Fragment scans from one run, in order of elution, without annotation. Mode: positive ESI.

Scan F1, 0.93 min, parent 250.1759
#m/z | I(rel)
81.0636 | 1.000
169.1232 | 0.682
206.9373 | 0.583
192.9010 | 0.511
204.9036 | 0.508
71.0487 | 0.483
204.9464 | 0.411
188.9112 | 0.238
181.0512 | 0.227
97.9683 | 0.227
178.9411 | 0.204
232.8992 | 0.195
103.0379 | 0.188
71.0860 | 0.175
206.9777 | 0.021

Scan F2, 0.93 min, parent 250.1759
#m/z | I(rel)
65.0393 | 1.000
154.0779 | 0.419
105.0672 | 0.348
116.9444 | 0.339
191.0617 | 0.279
204.9053 | 0.261
204.9312 | 0.022

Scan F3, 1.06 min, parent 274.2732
#m/z | I(rel)
274.2708 | 1.000
106.0857 | 0.560
145.0998 | 0.534
137.0564 | 0.504
99.0421 | 0.437
177.0934 | 0.276
257.1406 | 0.214
212.2350 | 0.151
107.0469 | 0.136
144.9379 | 0.064

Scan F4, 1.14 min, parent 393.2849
#m/z | I(rel)
57.0695 | 1.000
282.8404 | 0.177
121.0272 | 0.174
130.0771 | 0.134
191.1223 | 0.071
293.2065 | 0.054

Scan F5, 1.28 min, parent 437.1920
#m/z | I(rel)
437.1976 | 1.000
180.9763 | 0.854
57.0699 | 0.845
303.1130 | 0.590
184.0751 | 0.469
178.1143 | 0.404
283.1203 | 0.351
424.0308 | 0.125
336.7722 | 0.080

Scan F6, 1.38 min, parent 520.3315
#m/z | I(rel)
177.1093 | 1.000
57.0694 | 0.616
520.3253 | 0.571
441.7976 | 0.491
133.0827 | 0.393
89.0616 | 0.374
85.0978 | 0.328
405.1698 | 0.143
503.2989 | 0.122
357.1461 | 0.025

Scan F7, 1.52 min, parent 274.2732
#m/z | I(rel)
274.2711 | 1.000
214.8353 | 0.349
141.0385 | 0.257
212.2346 | 0.239
135.1123 | 0.163
165.0533 | 0.160
194.8941 | 0.123
58.0637 | 0.118
97.1002 | 0.074
58.9609 | 0.061

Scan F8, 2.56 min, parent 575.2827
#m/z | I(rel)
575.2812 | 1.000
89.0580 | 0.303
511.7587 | 0.284
532.7242 | 0.205
455.3334 | 0.127
87.0436 | 0.120
177.1098 | 0.100
393.1714 | 0.089
481.3769 | 0.066
209.1379 | 0.059
205.0876 | 0.051
467.7586 | 0.044
484.8675 | 0.031
130.0548 | 0.020

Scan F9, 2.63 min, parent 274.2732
#m/z | I(rel)
274.2698 | 1.000
57.0687 | 0.252
259.0563 | 0.215
256.2592 | 0.194
90.9754 | 0.169
70.0654 | 0.166
158.8990 | 0.153
200.8909 | 0.151
184.0693 | 0.149
200.8723 | 0.133
161.0929 | 0.124
228.8893 | 0.110
89.0789 | 0.108
106.0842 | 0.093
212.2350 | 0.043

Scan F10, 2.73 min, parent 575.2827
#m/z | I(rel)
89.0596 | 1.000
57.0710 | 0.544
87.0417 | 0.458
73.0659 | 0.368
199.1295 | 0.331
339.2447 | 0.253
164.9168 | 0.230

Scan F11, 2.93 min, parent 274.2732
#m/z | I(rel)
274.2720 | 1.000
212.2363 | 0.372
88.0752 | 0.347
256.2609 | 0.342
259.8175 | 0.256
57.0687 | 0.246
158.8993 | 0.193
188.9026 | 0.167
230.9069 | 0.024

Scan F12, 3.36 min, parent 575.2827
#m/z | I(rel)
575.2806 | 1.000
455.3337 | 0.411
233.1811 | 0.288
80.0547 | 0.274
147.0798 | 0.181
89.0602 | 0.179
163.1079 | 0.176
341.8373 | 0.165
319.2163 | 0.130
103.0474 | 0.118
87.0419 | 0.109
495.3291 | 0.103
131.0729 | 0.098
241.1049 | 0.083
57.0711 | 0.072
517.2136 | 0.038
178.1246 | 0.028

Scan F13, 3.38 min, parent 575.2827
#m/z | I(rel)
575.2845 | 1.000
89.0596 | 0.967
133.0842 | 0.355
103.0197 | 0.296
103.0374 | 0.293
125.0187 | 0.289
456.3389 | 0.192
427.3022 | 0.180
457.3430 | 0.149
149.0159 | 0.125
57.0709 | 0.112
184.0674 | 0.084

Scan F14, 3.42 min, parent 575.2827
#m/z | I(rel)
575.2847 | 1.000
177.1101 | 0.558
133.0835 | 0.359
200.1270 | 0.342
542.1525 | 0.263
103.0372 | 0.206
89.0593 | 0.206
87.0428 | 0.202
199.1246 | 0.144
561.3051 | 0.117
537.1307 | 0.068
279.1577 | 0.053

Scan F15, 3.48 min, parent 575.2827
#m/z | I(rel)
575.2809 | 1.000
89.0597 | 0.307
133.0855 | 0.220
87.0411 | 0.182
104.1084 | 0.165
561.3133 | 0.136
520.3183 | 0.127
384.2448 | 0.106
561.0823 | 0.106
559.3804 | 0.095
496.2335 | 0.064
481.3693 | 0.040

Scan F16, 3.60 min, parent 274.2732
#m/z | I(rel)
274.2719 | 1.000
141.0553 | 0.435
88.0745 | 0.420
212.2351 | 0.190
198.9295 | 0.183
87.0414 | 0.183
106.0837 | 0.154
189.0899 | 0.132
102.0904 | 0.113
202.8891 | 0.070

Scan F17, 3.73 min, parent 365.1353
#m/z | I(rel)
365.1316 | 1.000
302.9145 | 0.315
97.0976 | 0.304
283.2613 | 0.276
327.0743 | 0.199
179.1047 | 0.189
319.2361 | 0.183
58.0655 | 0.160
319.8571 | 0.106
249.8912 | 0.084
305.1732 | 0.065
220.0950 | 0.027
283.2952 | 0.025

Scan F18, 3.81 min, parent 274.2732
#m/z | I(rel)
274.2709 | 1.000
88.0742 | 0.703
240.8907 | 0.372
169.9101 | 0.237
199.0271 | 0.159
57.0713 | 0.141
108.0531 | 0.137
109.0665 | 0.135
96.0861 | 0.100
212.2310 | 0.097
147.0792 | 0.088
106.0854 | 0.084
185.8632 | 0.048

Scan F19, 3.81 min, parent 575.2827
#m/z | I(rel)
73.0281 | 1.000
107.0078 | 0.399
461.0248 | 0.339
265.1009 | 0.334
62.9822 | 0.319
94.0300 | 0.283
142.9367 | 0.268
89.0585 | 0.244
237.0720 | 0.197
405.0757 | 0.145
239.0869 | 0.028
87.0441 | 0.026

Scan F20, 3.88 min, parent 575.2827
#m/z | I(rel)
575.2827 | 1.000
498.4051 | 0.122
117.0905 | 0.103
89.0600 | 0.096
225.0034 | 0.091
199.1262 | 0.083
191.1008 | 0.064
202.1125 | 0.047
131.0676 | 0.044
178.1520 | 0.044
561.9965 | 0.028
277.2160 | 0.017
372.2288 | 0.013

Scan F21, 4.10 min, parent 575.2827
#m/z | I(rel)
575.2856 | 1.000
495.3233 | 0.378
73.0283 | 0.288
455.3326 | 0.286
349.8365 | 0.195
142.9368 | 0.189
101.0596 | 0.177
90.0656 | 0.160
456.3415 | 0.157
236.2094 | 0.131

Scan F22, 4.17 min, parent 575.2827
#m/z | I(rel)
575.2816 | 1.000
89.0582 | 0.339
177.1113 | 0.196
333.1659 | 0.166
259.2012 | 0.113
289.2104 | 0.101
257.1517 | 0.093
87.0418 | 0.070
133.0838 | 0.070
495.3282 | 0.070
73.0629 | 0.057
467.2040 | 0.056
185.0761 | 0.054
308.9312 | 0.044
103.0397 | 0.043
251.1521 | 0.041
462.2809 | 0.032
429.3137 | 0.019

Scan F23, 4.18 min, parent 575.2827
#m/z | I(rel)
57.0695 | 1.000
125.0957 | 0.655
91.0619 | 0.635
89.0577 | 0.411
142.9290 | 0.371
455.3302 | 0.336
339.2504 | 0.270
85.0138 | 0.209
489.1159 | 0.185
496.3280 | 0.183
85.0265 | 0.162
277.0656 | 0.054

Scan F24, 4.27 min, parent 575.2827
#m/z | I(rel)
575.2829 | 1.000
71.0846 | 0.106
455.3314 | 0.106
293.1895 | 0.065
133.0849 | 0.053
537.0739 | 0.045
481.1948 | 0.042
559.3817 | 0.034
175.0947 | 0.034
147.0667 | 0.029
558.7883 | 0.020
531.1762 | 0.008

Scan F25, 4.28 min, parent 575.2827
#m/z | I(rel)
142.9374 | 1.000
363.2399 | 0.303
471.3277 | 0.128
151.0356 | 0.095
99.0444 | 0.063
455.3288 | 0.046

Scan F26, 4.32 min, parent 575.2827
#m/z | I(rel)
58.0421 | 1.000
80.0544 | 0.997
55.0528 | 0.905
81.0685 | 0.740
71.0869 | 0.561
57.0711 | 0.547
53.0008 | 0.367
221.0751 | 0.336
472.3272 | 0.235
575.2797 | 0.195
384.2779 | 0.173
471.3203 | 0.130
239.0858 | 0.128
58.0704 | 0.035

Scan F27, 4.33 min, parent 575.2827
#m/z | I(rel)
575.2820 | 1.000
99.0419 | 0.121
495.3223 | 0.113
177.1105 | 0.109
161.1141 | 0.106
373.2162 | 0.097
71.0810 | 0.087
168.1082 | 0.079
540.2084 | 0.060
560.3309 | 0.059
485.7259 | 0.054
343.2054 | 0.054
89.0623 | 0.040
455.9804 | 0.038
535.1721 | 0.033
443.2034 | 0.027
455.3437 | 0.021
520.7760 | 0.018
147.0489 | 0.013
205.1380 | 0.013
99.0629 | 0.010

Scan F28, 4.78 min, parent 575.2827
#m/z | I(rel)
575.2823 | 1.000
89.0600 | 0.130
133.0851 | 0.095
67.0160 | 0.083
498.3996 | 0.082
265.1035 | 0.065
464.8708 | 0.060
142.9370 | 0.047
251.1526 | 0.046
561.3066 | 0.031
129.0733 | 0.011

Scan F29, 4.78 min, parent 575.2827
#m/z | I(rel)
575.2822 | 1.000
455.3317 | 0.503
80.0527 | 0.208
73.0639 | 0.174
58.0640 | 0.150
89.0569 | 0.143
265.1647 | 0.135
103.0345 | 0.135
456.3242 | 0.135
57.0690 | 0.132
496.3347 | 0.121
316.1861 | 0.118
105.0533 | 0.094
495.3232 | 0.090
290.0911 | 0.065
536.3701 | 0.029
487.2207 | 0.017

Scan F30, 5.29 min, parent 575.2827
#m/z | I(rel)
575.2836 | 1.000
133.0860 | 0.136
221.1378 | 0.129
199.1268 | 0.128
177.1108 | 0.122
480.7255 | 0.081
354.2232 | 0.080
103.0405 | 0.076
455.3257 | 0.069
427.2960 | 0.069
205.0847 | 0.064
346.0699 | 0.050
249.1297 | 0.045
397.2473 | 0.044
89.0570 | 0.043
256.9045 | 0.031
361.2601 | 0.030
541.3677 | 0.029
254.1486 | 0.005

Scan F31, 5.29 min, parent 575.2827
#m/z | I(rel)
575.2845 | 1.000
142.9376 | 0.685
455.3312 | 0.611
217.0265 | 0.335
456.3305 | 0.314
133.0851 | 0.194
495.3224 | 0.173
193.1949 | 0.150
265.1064 | 0.135
457.3394 | 0.116
67.0160 | 0.110
455.2768 | 0.089
157.1236 | 0.071
496.3353 | 0.070
363.2462 | 0.060
405.2223 | 0.044
429.3241 | 0.026

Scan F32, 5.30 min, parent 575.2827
#m/z | I(rel)
161.0212 | 1.000
142.9373 | 0.711
239.0658 | 0.679
58.0398 | 0.625
147.0428 | 0.609
285.1302 | 0.552
317.0217 | 0.536
59.0491 | 0.448
295.1941 | 0.367
455.3288 | 0.297
95.0096 | 0.205
89.0560 | 0.114
496.3357 | 0.078
161.0639 | 0.048
239.1127 | 0.027

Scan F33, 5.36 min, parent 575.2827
#m/z | I(rel)
575.2828 | 1.000
455.3310 | 0.552
456.3415 | 0.373
89.0583 | 0.236
495.3227 | 0.200
239.0829 | 0.180
283.2766 | 0.138
559.1506 | 0.082
241.0868 | 0.072
497.3349 | 0.071
455.5365 | 0.029
455.3733 | 0.025
417.3034 | 0.025
73.0334 | 0.019
383.0534 | 0.015

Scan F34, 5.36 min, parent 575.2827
#m/z | I(rel)
142.9376 | 1.000
89.0595 | 0.814
455.3253 | 0.628
411.3056 | 0.585
239.0851 | 0.275
456.3304 | 0.272
319.2220 | 0.239
107.0076 | 0.199

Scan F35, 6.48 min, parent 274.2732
#m/z | I(rel)
274.2714 | 1.000
212.2357 | 0.179
221.1290 | 0.136
106.0856 | 0.104
257.2634 | 0.094
169.0760 | 0.094
88.0731 | 0.092
256.2590 | 0.088
206.1486 | 0.085
70.0634 | 0.082
71.0842 | 0.067

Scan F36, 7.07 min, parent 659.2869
#m/z | I(rel)
659.2866 | 1.000
113.1314 | 0.016
221.1351 | 0.012
155.1035 | 0.010
378.2473 | 0.010
90.0639 | 0.010
607.3715 | 0.008
643.4594 | 0.007
89.0575 | 0.005

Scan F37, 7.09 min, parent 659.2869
#m/z | I(rel)
57.0709 | 1.000
136.1114 | 0.849
73.0292 | 0.427
83.0481 | 0.290
283.1705 | 0.289

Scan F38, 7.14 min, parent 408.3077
#m/z | I(rel)
71.0872 | 1.000
192.0916 | 0.597
93.0682 | 0.490
179.0849 | 0.489
181.0627 | 0.461
91.0543 | 0.446
146.0931 | 0.414
82.0208 | 0.409
147.1154 | 0.402
65.0369 | 0.392
191.0025 | 0.386
382.3454 | 0.344
57.0713 | 0.268
313.9343 | 0.034

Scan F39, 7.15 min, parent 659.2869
#m/z | I(rel)
659.2846 | 1.000
152.0813 | 0.124
89.0582 | 0.118
301.2721 | 0.079
168.9646 | 0.054
470.3420 | 0.048
506.3755 | 0.045
459.2967 | 0.012
415.2550 | 0.009
470.3733 | 0.006

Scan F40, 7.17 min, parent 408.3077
#m/z | I(rel)
81.0183 | 1.000
250.1786 | 0.410
266.1701 | 0.399
94.0253 | 0.253
80.0528 | 0.212
164.0992 | 0.194
83.0842 | 0.192
151.0972 | 0.185
248.1596 | 0.170
95.0325 | 0.160
178.1146 | 0.159
165.1110 | 0.142
150.0877 | 0.137
221.1738 | 0.128
89.0596 | 0.115
174.0570 | 0.115
82.0223 | 0.112
269.1855 | 0.102
291.1332 | 0.097
197.0902 | 0.084
225.9114 | 0.077
137.0736 | 0.066
195.1227 | 0.046
197.1295 | 0.040
261.1840 | 0.034

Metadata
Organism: Tunicata
MS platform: 6545 Q-TOF LC/MS
Preparation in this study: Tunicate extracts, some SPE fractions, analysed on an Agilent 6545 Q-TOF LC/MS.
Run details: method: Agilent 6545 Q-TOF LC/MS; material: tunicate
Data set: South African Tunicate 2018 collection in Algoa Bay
